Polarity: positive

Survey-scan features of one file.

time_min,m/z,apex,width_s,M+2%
12.32,109.522,5.0e0,6,-
12.32,102.125,4.1e0,6,-
12.33,605.446,3.0e0,4,-
12.34,171.998,4.3e0,4,-
12.35,114.974,6.1e0,6,-
12.35,108.022,5.1e0,6,-
12.35,110.520,5.1e0,5,-
12.36,313.908,1.3e1,5,-
12.36,503.358,4.1e0,6,-
12.37,182.970,3.8e1,6,-
12.37,282.910,8.1e0,5,-
12.37,144.987,6.1e0,4,-
12.38,186.968,3.7e1,4,-
12.39,171.986,5.1e0,2,-
12.40,113.013,2.1e1,4,-
12.40,140.956,1.9e1,9,-
12.40,242.875,3.0e0,4,-
12.41,188.978,8.1e0,4,-
12.41,110.518,5.1e0,3,-
12.41,100.959,5.1e0,8,-
12.41,130.966,1.7e1,4,-
12.41,125.969,1.6e1,4,-
12.41,101.008,7.1e0,5,-
12.41,287.889,5.3e0,3,-
12.41,161.971,5.1e0,5,-
12.43,165.985,1.9e1,11,-
12.43,114.972,6.0e0,4,-
12.43,146.985,3.0e0,5,-
12.43,111.772,3.0e0,3,-
12.44,110.019,3.9e1,95,-
12.44,243.892,1.8e1,4,-
12.44,223.990,1.6e1,4,-
12.44,183.960,7.1e0,5,-
12.46,100.013,1.6e1,11,-
12.46,140.952,9.4e0,4,-
12.46,155.970,6.1e0,4,-
12.46,112.116,6.1e0,3,-
12.47,178.994,1.0e1,3,-
12.47,102.085,3.0e0,9,-
12.48,130.969,1.5e1,5,-
